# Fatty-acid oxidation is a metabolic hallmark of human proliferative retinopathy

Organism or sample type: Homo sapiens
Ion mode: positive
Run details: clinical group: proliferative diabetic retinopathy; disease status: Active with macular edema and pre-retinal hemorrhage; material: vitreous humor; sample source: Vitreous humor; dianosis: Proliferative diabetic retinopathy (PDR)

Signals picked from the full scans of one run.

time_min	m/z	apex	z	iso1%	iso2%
0.35	158.030	2.3e5	-	-	-
0.36	144.138	1.2e6	-	-	-
0.36	116.107	7.3e5	-	-	-
0.36	144.102	3.4e5	-	-	-
0.36	88.112	1.6e5	-	-	-
0.36	157.134	8.9e4	-	-	-
0.37	273.254	1.1e5	-	-	-
0.37	203.052	1.1e5	-	-	-
0.37	185.038	5.7e4	-	-	-
0.38	118.065	9.8e5	-	-	-
0.38	144.982	3.6e5	-	-	-
0.38	184.985	1.2e5	-	-	-
0.38	133.982	8.9e4	-	-	-
0.38	90.977	8.7e4	-	-	-
0.38	135.003	6.5e4	-	-	-
0.38	250.051	6.0e4	-	-	-
0.38	570.457	5.7e4	-	-	-
0.39	146.980	1.5e5	-	-	-
0.40	163.133	1.1e6	1	8	-
0.40	356.279	8.5e4	1	26	-
0.40	171.101	6.1e4	-	-	-
0.41	135.101	8.8e5	1	6	-
0.41	80.049	1.4e5	-	-	-
0.41	120.056	9.9e4	-	-	-
0.41	107.967	8.9e4	-	-	-
0.42	537.165	1.1e5	-	-	-
0.42	125.986	1.9e5	-	-	-
0.42	142.123	1.5e5	-	-	-
0.42	141.959	8.3e4	-	-	-
0.43	182.985	1.8e5	-	-	-
0.43	151.035	6.0e4	-	-	-
0.43	207.159	5.9e4	-	-	-
0.44	167.013	1.6e5	-	-	-
0.44	130.086	1.6e5	-	-	-
0.45	89.071	1.5e5	-	-	-
0.45	179.064	1.2e5	-	-	-
0.47	83.060	1.1e6	-	-	-
0.48	130.065	6.1e4	-	-	-
0.48	85.076	1.8e5	-	-	-
0.48	171.101	7.3e4	-	-	-
0.55	173.081	1.7e5	-	-	-
0.55	200.184	5.7e4	-	-	-
0.57	123.079	3.1e5	-	-	-
0.58	85.076	4.0e5	-	-	-
0.58	82.052	3.1e5	-	-	-
0.58	110.071	8.3e4	-	-	-
0.60	140.107	1.2e6	-	-	-
0.62	300.202	1.0e5	-	-	-
0.62	304.175	7.9e4	-	-	-
0.62	123.092	6.6e5	-	-	-
0.64	171.101	6.2e4	-	-	-
0.65	100.076	8.4e5	-	-	-
0.66	234.133	1.0e5	-	-	-
0.67	85.076	3.0e5	-	-	-
0.67	123.079	1.7e5	-	-	-
0.67	110.071	6.2e4	-	-	-
0.68	214.084	9.0e4	-	-	-
0.69	214.084	1.0e5	-	-	-
0.73	344.228	7.1e4	-	-	-
0.79	239.089	8.4e4	-	-	-
0.81	110.071	1.0e5	-	-	-
0.82	82.052	3.6e5	-	-	-
0.82	123.079	3.5e5	-	-	-
0.82	85.076	3.5e5	-	-	-
0.82	200.972	1.6e5	-	-	-
0.82	171.101	5.7e4	-	-	-
0.84	137.107	5.7e4	-	-	-
0.85	85.076	4.6e5	-	-	-
0.85	110.071	1.2e5	-	-	-
0.85	76.039	7.0e4	-	-	-
0.85	97.076	6.2e4	-	-	-
0.86	214.084	9.7e4	-	-	-
0.88	223.988	9.5e5	-	-	-
0.88	224.988	9.7e4	-	-	-
0.89	168.077	7.7e4	-	-	-
0.89	250.178	1.7e5	-	-	-
0.90	85.076	1.8e5	-	-	-
0.94	224.991	5.9e4	-	-	-
1.01	85.076	2.5e5	-	-	-
1.03	181.949	2.6e5	-	-	-
1.03	214.084	9.5e4	-	-	-
1.04	232.985	1.4e5	-	-	-
1.05	85.076	6.1e5	-	-	-
1.05	76.039	1.1e5	-	-	-
1.06	82.052	5.2e5	-	-	-
1.06	123.079	5.2e5	1	6	-
1.06	81.045	1.9e5	-	-	-
1.06	110.071	1.7e5	-	-	-
1.06	101.071	8.6e4	-	-	-
1.06	99.055	7.2e4	-	-	-
1.06	134.060	7.1e4	-	-	-
1.07	159.157	5.7e4	-	-	-
1.08	71.060	6.8e4	-	-	-
1.11	445.223	1.5e5	1	23	-
1.11	265.003	1.2e5	-	-	-
1.11	387.064	7.5e4	1	18	-
1.12	440.267	1.8e5	1	22	-
1.12	467.205	7.6e4	-	-	-
1.12	171.101	5.8e4	-	-	-
1.13	250.988	1.6e5	-	-	-
1.13	369.351	6.1e4	-	-	-
1.16	421.081	2.6e5	1	17	-
1.17	230.140	1.0e5	-	-	-
1.17	123.092	7.1e5	-	-	-
1.17	141.110	1.1e5	-	-	-
1.17	96.044	6.8e4	-	-	-
1.18	214.180	8.0e4	-	-	-
1.19	256.227	8.9e4	-	-	-
1.19	364.342	8.4e4	1	21	-
1.19	347.315	7.8e4	-	-	-
1.19	463.270	6.6e4	1	21	-
1.19	378.358	6.5e4	-	-	-
1.20	229.199	1.5e5	-	-	-
1.20	172.133	6.3e4	-	-	-
1.20	361.331	6.0e4	-	-	-
1.20	449.254	5.8e4	-	-	-
1.21	244.191	8.8e4	-	-	-
1.24	173.081	1.4e5	-	-	-
1.24	214.085	7.7e4	-	-	-
1.26	82.052	4.2e5	-	-	-
1.26	85.076	4.1e5	-	-	-
1.26	206.012	6.0e4	-	-	-
1.27	190.017	6.1e4	-	-	-
1.29	149.023	6.1e5	-	-	-
1.29	218.987	8.4e4	-	-	-
1.29	408.368	5.7e4	-	-	-
1.30	156.954	9.2e4	-	-	-
1.30	110.071	1.2e5	-	-	-
1.31	123.092	6.8e5	-	-	-
1.35	385.178	1.3e5	1	23	-
1.35	482.405	1.0e5	-	-	-
1.36	123.079	5.6e5	-	-	-
1.36	82.053	5.4e5	-	-	-
1.36	85.076	5.1e5	-	-	-
1.36	101.071	7.8e4	-	-	-
1.36	76.039	6.7e4	-	-	-
1.37	84.064	8.2e4	-	-	-
1.39	110.060	1.3e5	-	-	-
1.39	301.118	1.2e5	1	16	-
1.39	214.085	9.0e4	-	-	-
1.39	504.174	6.8e4	-	-	-
1.40	371.163	1.8e5	1	24	-
1.40	466.410	1.0e5	1	27	-
1.41	452.394	1.2e5	1	23	-
1.41	490.159	5.7e4	1	34	-
1.42	110.071	1.8e5	-	-	-
1.42	357.147	1.7e5	1	19	-
1.42	424.363	7.1e4	1	25	-
1.43	214.084	1.0e5	-	-	-
1.43	139.050	7.9e4	-	-	-
1.44	438.379	7.7e4	-	-	-
1.47	85.076	6.4e5	-	-	-
1.47	82.052	5.4e5	-	-	-
1.47	416.316	2.3e5	1	27	-
1.47	76.039	9.2e4	-	-	-
1.47	101.034	7.5e4	-	-	-
1.52	399.123	7.7e4	-	-	-
1.53	410.347	6.1e4	-	-	-
1.56	123.079	6.9e5	-	-	-
1.56	82.052	6.2e5	-	-	-
1.57	307.096	1.5e5	-	-	-
1.57	794.723	1.3e5	1	49	-
1.57	782.723	1.0e5	1	63	-
1.57	792.707	9.0e4	1	46	-
1.57	674.556	9.0e4	1	55	-
1.57	780.707	7.1e4	1	60	-
1.57	754.692	6.5e4	1	51	-
1.58	796.739	1.1e5	1	54	-
1.58	768.708	1.0e5	1	61	-
1.58	684.613	9.8e4	1	50	-
1.58	766.692	7.9e4	1	56	-
1.58	740.676	7.7e4	1	59	-
1.58	712.644	7.3e4	1	50	-
1.58	702.588	6.8e4	-	-	-
1.58	85.076	6.2e5	-	-	-
1.58	81.045	2.0e5	-	-	-
1.58	656.582	1.7e5	1	40	-
1.58	646.525	1.4e5	1	41	-
1.58	607.566	1.1e5	1	35	-
1.58	85.040	8.8e4	-	-	-
1.58	76.039	8.6e4	-	-	-
1.58	690.618	8.5e4	1	54	-
1.59	110.071	2.0e5	-	-	-
1.59	367.336	2.0e5	1	30	21
1.59	383.331	9.7e4	-	-	-
1.59	772.273	7.4e4	1	60	59
1.60	698.254	8.0e4	3	72	-
1.61	624.236	1.5e5	1	49	-
1.61	301.118	1.3e5	-	-	-
1.61	628.551	1.2e5	1	39	-
1.61	600.520	7.7e4	1	54	-
1.62	684.203	8.0e5	1	55	34
1.62	776.232	6.7e5	1	64	47
1.62	515.413	4.6e5	1	26	-
1.62	758.221	3.9e5	1	64	45
1.62	564.429	3.8e5	1	34	-
1.62	544.457	3.0e5	1	35	-
1.62	532.439	2.8e5	1	28	-
1.62	540.159	1.3e5	-	-	-
1.62	510.436	1.2e5	-	-	-
1.62	572.488	1.0e5	-	-	-
1.62	730.244	9.7e4	1	33	-
1.62	714.588	8.4e4	-	-	-
1.62	551.503	7.7e4	-	-	-
1.62	537.487	7.5e4	-	-	-
1.62	742.619	6.7e4	-	-	-
1.62	632.509	6.0e4	-	-	-
1.62	577.519	5.7e4	1	50	-
1.63	73.715	2.2e5	-	-	-
1.63	496.421	1.5e5	-	-	-
1.63	700.572	9.6e4	1	48	-
1.63	73.715	9.5e4	-	-	-
1.63	686.556	8.0e4	-	-	-
1.63	186.076	6.7e4	-	-	-
1.63	728.603	6.6e4	1	48	-
1.63	607.391	6.4e4	-	-	-
1.64	702.213	1.1e6	1	52	39
1.64	638.336	5.5e5	1	31	-
1.64	516.426	4.1e5	1	35	-
1.64	488.394	2.8e5	1	32	-
1.64	680.480	1.8e5	1	42	-
1.64	708.511	1.8e5	1	46	-
1.64	666.368	1.5e5	1	46	-
1.64	656.226	1.4e5	1	44	-
1.64	217.159	8.1e4	-	-	-
1.64	547.402	7.7e4	-	-	-
1.64	73.827	7.1e4	-	-	-
1.64	521.118	6.4e4	-	-	-
1.64	658.525	6.3e4	-	-	-
1.65	519.139	3.0e5	1	44	32
1.65	429.088	1.9e5	1	30	-
1.65	462.146	1.5e5	-	-	-
1.65	582.207	1.2e5	1	48	-
1.65	468.389	8.8e4	-	-	-
1.65	761.484	6.2e4	-	-	-
1.65	670.561	6.1e4	-	-	-
1.65	355.070	6.7e5	-	-	-
1.65	447.347	6.1e5	1	27	-
1.65	356.069	1.5e5	-	-	-
1.65	427.378	1.2e5	-	-	-
1.65	461.362	7.5e4	-	-	-
1.65	679.448	6.9e4	-	-	-
1.66	419.315	8.7e5	1	28	-
1.66	554.176	6.7e5	1	40	29
1.66	682.363	5.4e5	1	39	-
1.66	433.331	2.2e5	1	33	-
1.66	299.062	1.9e5	-	-	-
1.66	70.922	1.8e5	-	-	-
1.66	357.066	1.1e5	-	-	-
1.67	70.810	6.4e5	-	-	-
1.67	371.315	6.3e5	1	27	-
1.67	71.086	3.1e5	-	-	-
1.67	123.080	3.0e5	-	-	-
1.67	72.702	2.8e5	-	-	-
1.67	70.810	2.4e5	-	-	-
1.67	224.063	2.4e5	-	-	-
1.67	659.287	2.3e5	1	38	-
1.67	413.266	1.9e5	-	-	-
1.67	409.183	1.9e5	-	-	-
1.67	113.132	1.7e5	-	-	-
1.67	281.051	1.4e5	-	-	-
1.67	581.242	1.4e5	-	-	-
1.67	322.077	1.2e5	-	-	-
1.67	436.342	1.1e5	-	-	-
1.67	537.149	1.1e5	-	-	-
1.67	72.701	1.1e5	-	-	-
1.67	248.059	9.2e4	-	-	-
1.67	502.410	8.9e4	-	-	-
1.67	429.240	8.1e4	-	-	-
1.68	297.082	7.7e5	-	-	-
1.68	190.071	4.5e5	-	-	-
1.68	531.274	4.0e5	1	32	-
1.68	343.284	3.8e5	1	20	-
1.68	377.268	1.9e5	-	-	-
1.68	298.082	1.3e5	-	-	-
1.68	393.206	1.3e5	-	-	-
1.68	261.148	9.6e4	-	-	-
1.68	688.499	8.5e4	-	-	-
1.69	377.229	7.5e5	1	21	-
1.69	149.045	5.4e5	-	-	-
1.69	463.130	2.8e5	1	32	-
1.69	473.318	2.1e5	1	40	-
1.69	167.055	1.6e5	-	-	-
1.69	429.372	1.4e5	-	-	-
1.69	640.314	1.4e5	-	-	-
1.69	437.435	1.2e5	-	-	-
1.69	459.265	1.2e5	-	-	-
1.69	356.279	9.9e4	-	-	-
1.69	299.079	9.7e4	-	-	-
1.69	489.312	8.4e4	-	-	-
1.69	490.374	8.0e4	-	-	-
1.69	385.235	6.8e4	-	-	-
1.70	203.128	6.5e5	-	-	-
1.70	157.122	3.8e5	-	-	-
1.70	360.311	3.0e5	-	-	-
1.70	247.133	2.9e5	-	-	-
1.70	619.491	2.1e5	1	37	-
1.70	403.305	1.8e5	-	-	-
1.70	617.475	1.8e5	-	-	-
1.70	99.117	1.7e5	-	-	-
1.70	559.472	1.5e5	-	-	-
1.70	431.178	1.5e5	-	-	-
1.70	353.209	1.5e5	-	-	-
1.70	225.060	1.4e5	-	-	-
1.70	403.232	1.3e5	-	-	-
1.70	435.383	1.2e5	-	-	-
1.70	378.264	1.2e5	-	-	-
1.70	675.261	9.0e4	-	-	-
1.70	339.326	8.4e4	-	-	-
1.70	329.159	7.7e4	-	-	-
1.70	446.347	7.4e4	-	-	-
1.71	420.332	1.0e6	1	22	-
1.71	171.138	8.6e5	1	13	-
1.71	263.237	4.9e5	1	22	-
1.71	337.235	4.5e5	1	20	-
1.71	577.482	4.5e5	1	40	-
1.71	575.467	2.1e5	-	-	-
1.71	395.388	1.9e5	-	-	-
1.71	409.201	1.8e5	-	-	-
1.71	595.493	1.7e5	-	-	-
1.71	131.085	1.7e5	-	-	-
1.71	582.247	1.5e5	-	-	-
1.71	389.268	1.3e5	-	-	-
1.71	78.812	1.3e5	-	-	-
1.71	474.379	1.2e5	-	-	-
1.71	561.488	1.1e5	-	-	-
1.71	349.237	1.0e5	-	-	-
1.71	119.068	9.9e4	-	-	-
1.71	122.104	9.8e4	-	-	-
1.71	448.399	8.4e4	-	-	-
1.71	315.890	8.0e4	-	-	-
1.71	373.104	7.5e4	-	-	-
1.72	788.287	4.6e5	1	37	-
1.72	313.274	4.0e5	1	30	-
1.72	462.209	3.3e5	1	27	-
1.72	353.341	3.1e5	-	-	-
1.72	469.388	2.4e5	-	-	-
1.72	355.226	2.1e5	-	-	-
1.72	325.310	1.8e5	-	-	-
1.72	579.498	1.7e5	-	-	-
1.72	233.190	1.7e5	-	-	-
1.72	423.383	1.5e5	-	-	-
1.72	405.372	1.5e5	-	-	-
1.72	467.373	1.5e5	-	-	-
1.72	607.252	1.4e5	-	-	-
1.72	519.404	1.3e5	-	-	-
1.72	337.310	1.2e5	-	-	-
1.72	245.226	1.1e5	-	-	-
1.72	493.389	1.1e5	-	-	-
1.72	409.367	1.1e5	-	-	-
1.72	495.404	1.1e5	-	-	-
1.72	481.425	1.1e5	-	-	-
1.72	451.378	1.1e5	-	-	-
1.72	351.325	1.0e5	-	-	-
1.72	363.325	1.0e5	-	-	-
1.72	439.341	9.9e4	-	-	-
1.72	449.362	9.5e4	-	-	-
1.72	341.305	8.6e4	-	-	-
1.72	505.425	8.4e4	-	-	-
1.72	365.341	7.5e4	-	-	-
1.72	632.436	7.2e4	-	-	-
1.72	299.258	1.1e6	1	17	-
1.72	285.242	4.8e5	1	19	-
1.72	313.143	3.2e5	-	-	-
1.72	381.336	2.2e5	-	-	-
1.72	439.378	1.6e5	-	-	-
1.72	121.028	1.6e5	-	-	-
1.72	295.263	1.6e5	-	-	-
1.72	421.367	1.3e5	-	-	-
1.72	604.405	1.3e5	-	-	-
1.72	435.347	1.3e5	-	-	-
1.72	204.087	1.2e5	-	-	-
1.72	273.206	1.1e5	-	-	-
1.72	503.409	1.0e5	-	-	-
1.72	477.393	9.9e4	-	-	-
1.72	469.352	9.4e4	-	-	-
1.72	453.357	8.2e4	-	-	-
1.72	463.341	6.3e4	-	-	-
1.73	251.047	1.2e6	1	11	-
1.73	556.275	1.0e6	1	29	-
1.73	223.096	9.2e5	1	18	-
1.73	190.050	8.7e5	1	13	-
1.73	467.227	8.2e5	1	24	-
1.73	225.112	5.5e5	-	-	-
1.73	668.254	5.4e5	1	33	-
1.73	304.248	3.9e5	-	-	-
1.73	521.420	3.5e5	1	30	-
1.73	475.297	2.7e5	1	30	-
1.73	512.285	2.2e5	-	-	-
1.73	91.054	2.1e5	-	-	-
1.73	511.194	1.8e5	-	-	-
1.73	596.233	1.8e5	-	-	-
1.73	337.143	1.5e5	-	-	-
1.73	323.294	1.5e5	-	-	-
1.73	345.257	1.5e5	-	-	-
1.73	253.252	1.5e5	-	-	-
1.73	369.125	1.4e5	-	-	-
1.73	321.242	1.3e5	-	-	-
1.73	393.336	1.3e5	-	-	-
1.73	391.357	1.2e5	-	-	-
